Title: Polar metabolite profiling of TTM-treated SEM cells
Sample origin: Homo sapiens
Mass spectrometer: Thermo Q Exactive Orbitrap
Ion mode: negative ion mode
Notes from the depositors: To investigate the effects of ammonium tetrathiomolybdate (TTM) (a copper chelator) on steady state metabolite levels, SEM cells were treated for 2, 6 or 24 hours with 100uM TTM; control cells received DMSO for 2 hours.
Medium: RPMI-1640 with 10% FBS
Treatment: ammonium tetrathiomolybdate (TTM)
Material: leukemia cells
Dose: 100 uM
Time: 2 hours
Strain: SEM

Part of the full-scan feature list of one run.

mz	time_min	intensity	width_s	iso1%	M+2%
363.037	9.03	1.4e7	7	12	-
94.980	9.03	1.3e7	16	-	-
334.046	9.03	1.2e7	5	-	-
249.042	9.03	1.1e7	5	-	-
426.937	9.03	9.6e6	5	-	-
277.037	9.03	8.3e6	5	-	-
437.074	9.03	7.5e6	5	17	-
343.033	9.03	5.5e6	5	-	-
169.991	9.03	4.3e6	5	-	-
138.986	9.03	4.2e6	6	-	-
465.069	9.03	4.1e6	5	-	-
276.987	9.03	4.0e6	6	-	-
293.051	9.05	4.0e7	64	-	-
145.062	9.05	3.5e7	13	5	-
217.035	9.05	1.1e7	17	-	-
467.084	9.05	8.1e6	20	18	-
349.077	9.11	5.7e7	24	14	-
235.045	9.15	6.0e6	44	-	-
131.046	9.18	6.9e6	13	6	-
200.056	9.18	4.7e6	17	10	-
410.102	9.20	6.0e6	37	-	-
94.980	9.24	1.5e7	96	-	-
409.098	9.26	3.4e7	37	-	-
245.030	9.26	6.7e6	35	10	-
379.088	9.28	8.0e7	29	16	3
161.045	9.28	6.9e6	12	7	-
188.056	9.28	4.2e6	13	6	-
133.014	9.28	4.0e6	30	-	-
226.035	9.40	5.4e6	27	-	-
394.965	9.43	2.4e8	5	15	8
306.985	9.43	3.1e7	5	11	8
257.981	9.43	2.1e7	5	-	-
335.042	9.43	6.3e6	8	-	-
426.937	9.43	4.4e6	5	-	-
259.984	9.43	4.2e6	9	-	-
211.024	9.43	3.9e6	16	10	-
146.046	9.45	1.6e8	5	-	-
255.014	9.45	1.1e7	15	11	-
177.040	9.45	7.0e6	16	8	-
351.093	9.45	4.1e6	23	16	-
203.019	9.47	1.6e7	18	-	-
277.056	9.47	8.6e6	23	-	-
244.046	9.47	5.0e6	25	9	-
198.040	9.47	3.8e6	28	-	-
279.052	9.49	2.5e7	5	8	-
304.067	9.49	6.2e6	15	15	-
326.051	9.49	6.0e6	12	16	-
278.056	9.49	5.6e6	5	-	-
249.042	9.49	4.2e6	5	-	-
146.046	9.51	1.9e8	8	5	1
305.051	9.51	1.3e7	21	-	-
323.062	9.51	1.1e7	36	14	4
102.056	9.51	8.5e6	13	5	-
104.035	9.51	4.9e6	16	-	-
347.062	9.51	4.2e6	17	15	-
199.024	9.51	3.7e6	51	-	-
128.035	9.53	3.0e7	18	6	-
275.040	9.57	2.3e7	13	9	1
207.051	9.57	1.1e7	13	7	-
197.009	9.57	8.7e6	18	11	-
319.067	9.57	5.8e6	21	13	-
262.056	9.57	3.7e6	13	-	-
174.040	9.59	3.9e7	10	7	1
247.045	9.63	1.7e7	33	9	2
182.058	9.63	3.9e6	40	-	-
334.076	9.63	3.8e6	77	10	-
134.046	9.66	9.8e6	16	6	-
201.040	9.68	4.3e7	10	9	1
333.046	9.68	1.7e7	18	15	3
132.030	9.68	8.9e6	13	6	-
229.035	9.68	6.1e6	21	-	-
153.997	9.70	2.5e7	12	-	-
265.056	9.70	1.2e7	17	10	2
279.052	9.70	6.8e6	5	-	-
75.009	9.72	4.8e7	5	-	-
304.060	9.72	1.2e7	14	10	-
503.054	9.76	4.2e7	14	19	8
147.030	9.76	1.4e7	40	6	-
335.042	9.76	6.9e6	15	11	-
506.058	9.76	6.5e6	14	17	7
365.053	9.76	4.7e6	14	14	-
75.009	9.78	7.4e7	5	2	1
391.032	9.80	5.3e6	9	15	-
171.006	9.80	3.7e6	14	-	-
191.019	9.82	4.0e7	14	7	1
212.020	9.82	1.5e7	17	8	-
75.009	9.84	6.8e7	9	2	-
426.022	9.84	5.7e6	18	11	-
364.069	9.84	5.5e6	13	29	-
187.024	9.86	7.8e6	33	7	-
279.052	9.88	6.5e6	5	-	-
141.019	9.88	4.4e6	23	8	-
304.067	9.90	4.6e6	23	12	-
163.025	9.91	1.6e7	6	-	-
221.030	9.93	4.3e6	18	-	-
274.056	9.95	2.5e7	20	11	1
277.943	9.95	1.4e7	18	7	8
182.009	9.95	4.0e6	45	-	-
223.045	9.95	3.8e6	13	9	-
264.072	9.97	3.8e6	31	11	-
606.074	9.99	9.9e6	15	21	6
279.052	9.99	6.8e6	3	-	-
320.062	10.01	5.9e6	18	19	-
164.056	10.03	6.1e7	15	5	1
117.019	10.03	1.3e7	12	5	-
291.035	10.03	5.9e6	15	11	-
261.061	10.05	1.6e7	22	10	2
89.024	10.05	7.1e6	14	4	-
163.025	10.09	8.1e7	16	6	-
231.050	10.14	4.4e7	9	10	1
335.061	10.14	5.4e6	29	-	-
157.014	10.18	6.3e6	10	7	-
173.009	10.20	3.7e6	12	6	-
281.051	10.22	6.8e6	16	10	3
135.030	10.24	3.7e7	32	-	-
325.077	10.24	1.5e7	17	-	-
279.052	10.24	7.7e6	3	-	-
145.014	10.26	6.8e6	14	5	-
75.009	10.28	3.3e7	13	2	1
163.025	10.30	8.5e7	9	-	-
207.014	10.32	7.6e7	15	7	2
415.036	10.34	2.4e7	12	13	4
423.022	10.34	2.2e7	13	15	3
422.026	10.34	5.4e6	13	-	-
215.019	10.40	5.6e6	13	9	-
171.030	10.41	1.3e7	12	8	-
242.030	10.41	7.6e6	13	11	-
105.019	10.43	3.3e7	16	-	-
205.035	10.43	5.7e6	15	8	-
307.067	10.43	4.9e6	14	12	-
105.019	10.49	1.0e8	3	-	-
133.014	10.49	1.8e7	3	-	-
103.004	10.49	1.3e7	10	3	-
321.027	10.51	6.4e6	20	10	-
234.061	10.51	6.1e6	14	9	-
187.024	10.53	7.8e6	14	9	-
175.024	10.55	5.8e6	19	7	-
105.019	10.61	1.6e8	15	4	1
363.001	10.61	1.3e8	13	12	3
133.014	10.61	1.3e8	12	5	1
163.025	10.61	8.4e7	10	-	-
362.005	10.61	3.3e7	13	-	-
177.004	10.61	2.5e7	17	6	2
319.011	10.61	2.3e7	12	9	3
349.022	10.61	1.7e7	19	12	-
115.003	10.61	1.4e7	12	6	-
318.015	10.61	6.5e6	10	-	-
355.015	10.61	4.7e6	16	15	-
348.025	10.61	3.8e6	17	-	-
236.041	10.67	4.5e6	14	9	-
192.051	10.68	1.3e7	12	8	-
505.988	10.70	3.6e7	16	13	4
179.056	10.70	2.7e7	14	6	1
422.038	10.70	7.9e6	10	13	-
170.993	10.72	9.9e6	12	7	-
393.067	10.72	6.3e6	14	20	-
321.046	10.74	4.0e6	13	14	-
198.004	10.76	6.1e6	14	8	-
217.035	10.78	3.2e7	16	8	2
119.035	10.78	7.5e6	12	3	-
247.045	10.78	5.2e6	14	12	-
311.061	10.80	1.9e7	16	12	-
393.011	10.82	8.8e7	21	14	4
392.015	10.82	2.2e7	21	-	-
379.032	10.82	9.6e6	17	-	-
565.048	10.88	5.0e6	15	16	6
207.014	10.90	1.1e8	22	7	-
191.019	10.90	2.5e7	16	7	2
136.033	10.90	1.8e7	5	2	1
261.025	10.90	4.3e6	19	-	-
351.037	10.92	1.1e7	16	12	2
407.027	10.92	5.6e6	14	13	4
135.030	10.94	4.2e8	22	5	1
423.022	10.94	2.8e8	19	13	4
422.026	10.94	6.9e7	19	-	-
94.980	10.95	1.1e7	7	-	-
415.036	10.95	5.3e6	22	-	-
273.025	11.01	1.1e7	14	11	2
279.035	11.01	6.9e6	17	-	-
176.020	11.01	4.7e6	12	6	-
221.030	11.03	4.8e6	22	-	-
136.033	11.07	1.3e7	9	-	-
163.024	11.09	2.0e7	17	-	-
94.980	11.09	1.2e7	12	-	-
309.046	11.09	6.6e6	17	-	-
249.025	11.17	4.9e6	21	9	-
305.051	11.17	4.5e6	31	-	-
182.009	11.19	5.2e6	27	9	-
153.997	11.23	1.3e7	5	-	-
94.980	11.23	1.0e7	5	-	-
341.072	11.23	6.4e6	14	12	-
335.006	11.24	8.9e7	14	10	3
334.010	11.24	2.2e7	14	-	-
304.995	11.24	5.9e6	10	9	3
246.990	11.30	1.9e8	15	6	2
245.993	11.30	4.5e7	15	-	-
203.000	11.30	5.7e6	15	7	-
118.998	11.32	4.1e8	15	3	1
75.009	11.32	1.7e7	13	2	-
72.993	11.32	8.4e6	8	3	-
149.009	11.32	7.9e6	9	-	-
280.960	11.32	6.7e6	13	6	-
358.938	11.32	6.2e6	12	11	-
153.997	11.40	1.2e7	12	-	-
94.980	11.40	1.0e7	13	-	-
263.021	11.42	4.9e6	38	9	-
291.016	11.42	4.2e6	19	10	-
335.042	11.48	7.3e6	17	11	-
303.035	11.48	4.6e6	14	14	-
165.040	11.50	5.1e7	5	-	-
88.988	11.50	4.7e7	3	8	-
337.021	11.52	1.9e7	14	11	3
425.037	11.52	6.4e6	13	13	-
336.025	11.52	4.5e6	13	-	-
279.035	11.54	7.4e6	10	10	-
165.040	11.56	6.4e7	10	6	1
427.053	11.56	5.6e6	13	17	-
209.030	11.57	3.9e7	19	7	2
304.995	11.59	1.0e7	12	10	-
179.019	11.59	8.4e6	25	6	-
88.988	11.61	4.1e8	13	2	1
307.011	11.61	4.8e7	16	9	2
306.015	11.61	1.2e7	16	-	-
277.000	11.61	8.1e6	15	8	-
397.043	11.61	3.8e6	15	13	-
233.011	11.65	5.4e6	20	7	-
204.979	11.65	5.1e6	16	5	-
132.995	11.65	3.9e6	16	-	-
220.939	11.71	7.8e7	19	-	-
298.916	11.71	3.2e7	16	-	-
148.954	11.71	1.8e7	18	2	4
88.988	11.77	3.3e8	9	-	-
482.961	11.77	1.0e7	20	-	-
276.036	11.85	4.6e6	15	12	-
191.019	11.89	4.4e7	40	6	-
115.003	11.89	3.9e6	15	-	-
232.046	11.93	1.1e7	15	10	2
219.014	11.94	1.0e7	20	-	-
248.041	12.02	3.9e7	16	9	2
204.051	12.02	2.1e7	15	8	-
88.988	12.04	1.7e8	9	-	-
246.990	12.04	4.1e6	6	-	-
221.030	12.12	2.6e7	14	7	2
153.997	12.16	2.1e7	32	-	-
135.030	12.16	1.1e7	6	-	-
207.014	12.16	4.1e6	20	7	-
88.988	12.18	6.0e7	5	-	-
205.035	12.18	3.8e6	40	-	-
175.024	12.24	3.8e6	25	-	-
135.030	12.26	2.6e7	15	-	-
118.998	12.26	1.3e7	5	-	-
233.011	12.26	1.1e7	5	-	-
263.021	12.26	7.5e6	4	-	-
105.019	12.26	7.5e6	77	-	-
279.052	12.26	4.9e6	5	-	-
351.037	12.26	4.6e6	6	-	-
257.981	12.26	4.2e6	5	-	-
153.997	12.28	2.9e7	8	-	-
249.025	12.28	1.2e7	15	9	2
106.996	12.38	7.3e6	31	-	-
197.986	12.41	7.1e7	29	-	-
319.030	12.41	3.9e7	14	12	2
153.997	12.41	3.7e7	18	6	5
123.999	12.41	4.9e6	26	7	-
198.990	12.49	5.1e6	31	-	-
203.019	12.53	5.5e6	15	-	-
307.030	12.59	2.8e7	15	12	2
117.019	12.59	8.5e6	15	4	-
129.019	12.63	5.6e6	18	5	-
349.041	12.69	1.3e7	14	13	3
94.980	12.69	1.2e7	221	-	-
317.051	12.69	4.0e6	20	11	-
309.046	12.69	3.8e6	31	-	-
189.004	12.83	4.1e7	14	6	2
337.041	12.83	2.3e7	19	-	-
246.990	12.89	1.8e7	7	-	-
88.988	12.89	1.7e7	5	-	-
135.030	12.89	1.6e7	91	-	-
118.998	12.89	1.2e7	5	-	-
116.983	12.95	8.6e6	27	4	-
197.009	12.95	4.7e6	18	10	-
307.030	13.08	1.6e7	34	11	3
231.014	13.14	1.6e7	15	9	2
159.030	13.14	1.2e7	14	6	-
277.020	13.20	2.3e7	14	11	2
163.025	13.22	3.8e6	27	6	-
302.051	13.60	9.4e6	15	15	2
320.062	13.62	2.4e7	14	12	2
157.014	13.75	4.5e6	17	8	-
173.104	14.38	4.1e6	26	6	-
135.030	14.50	1.1e7	22	-	-
194.905	14.54	6.1e6	54	-	-
135.030	14.96	1.5e7	28	-	-
279.052	14.96	6.8e6	4	-	-
271.009	15.07	1.9e7	15	11	2
88.988	15.15	4.0e6	5	-	-
172.958	15.19	5.7e6	104	-	-
94.981	15.35	9.8e6	8	-	-
410.960	15.39	3.8e6	25	16	8
135.030	15.75	1.0e7	8	-	-
364.990	15.75	4.6e6	5	16	-
135.030	15.93	8.6e6	11	-	-
135.030	16.32	1.4e7	48	-	-
364.991	16.32	9.3e6	5	14	8
94.980	16.64	1.1e7	13	-	-
364.991	16.80	6.3e6	5	15	8
94.980	16.86	1.1e7	20	-	-
172.958	16.86	8.2e6	133	-	-
94.980	17.06	1.1e7	6	-	-
364.991	17.14	5.5e6	13	15	8
135.030	17.30	3.1e7	5	4	1
364.991	17.32	2.7e7	4	15	8
279.052	17.32	7.5e6	4	-	-
135.030	17.44	1.8e7	6	-	-
364.990	17.44	1.6e7	5	15	8
94.980	17.46	1.1e7	5	-	-
94.980	17.50	1.2e7	10	-	-
364.990	17.80	1.0e7	5	14	9
94.980	17.84	1.2e7	24	-	-
394.965	18.02	9.5e7	5	16	8
135.030	18.02	2.3e7	6	5	1
364.990	18.02	1.2e7	4	15	8
306.985	18.02	9.8e6	5	13	9
165.040	18.02	6.8e6	5	5	-
257.981	18.02	4.6e6	4	-	-
94.981	18.06	1.1e7	7	-	-
162.960	18.20	4.5e6	5	-	-
364.990	18.22	5.4e6	5	14	8
166.957	18.35	1.8e7	6	-	-
80.012	18.39	7.1e6	9	-	-
144.975	18.45	5.8e6	5	-	-
202.952	18.47	5.1e6	25	-	-
162.960	18.49	1.5e8	24	-	-
268.924	18.49	4.3e7	23	3	2
440.860	18.49	3.0e7	23	5	-
367.881	18.49	1.6e7	21	5	-
612.797	18.49	1.5e7	21	8	3
546.823	18.49	1.1e7	21	7	4
824.727	18.49	7.4e6	21	-	-
347.885	18.51	2.0e7	21	5	-
718.762	18.51	5.0e6	21	10	-
930.691	18.51	3.8e6	21	17	8
80.012	18.53	8.9e6	13	2	-
145.983	18.53	4.2e6	28	-	-
269.958	18.53	3.8e6	25	-	-
166.957	18.54	2.7e7	11	-	-
184.968	18.54	1.0e7	31	3	3
140.978	18.54	8.8e6	30	-	-
312.914	18.54	6.6e6	24	5	3
144.975	18.54	5.9e6	21	-	-
197.986	18.56	1.5e7	5	7	-
153.996	18.56	1.0e7	5	-	-
277.924	18.56	7.5e6	24	4	-
364.990	18.56	7.1e6	5	-	-
122.967	18.58	5.1e7	29	2	1
100.985	18.58	4.0e7	26	1	1
171.960	18.58	7.4e6	21	4	-
343.896	18.58	4.2e6	24	6	-
228.931	18.60	1.4e8	25	3	1
334.896	18.60	8.1e7	23	3	-
400.867	18.60	7.8e7	23	5	2
294.903	18.60	6.2e7	24	-	-
188.939	18.60	4.8e7	28	-	-
506.831	18.60	1.8e7	21	6	3
206.949	18.60	7.1e6	28	2	-
96.988	18.60	4.1e6	22	-	-
80.012	18.66	6.8e6	6	-	-
197.986	18.72	1.2e7	6	7	5
80.012	18.76	6.1e6	17	-	-
100.985	18.89	2.3e7	9	-	-
310.877	18.95	7.3e6	21	3	7
350.870	18.95	4.6e6	20	4	8
416.841	18.95	3.8e6	16	5	5
100.985	19.01	1.5e7	8	-	-
244.905	19.01	1.2e7	22	3	7
138.941	19.03	5.5e6	9	-	-
178.934	19.05	9.0e6	21	1	8
204.913	19.07	1.3e7	22	-	-
94.980	19.07	1.0e7	50	-	-
220.887	19.07	8.0e6	19	-	-
260.879	19.07	5.9e6	18	-	-
182.931	19.07	5.9e6	22	2	7
326.851	19.07	4.3e6	19	4	14
139.975	19.12	4.7e6	24	-	-
116.959	19.14	1.0e7	26	-	-
197.986	19.14	9.3e6	6	7	5
153.997	19.14	6.7e6	31	-	-
160.949	19.14	4.2e6	26	3	-
94.980	19.36	8.8e6	14	-	-
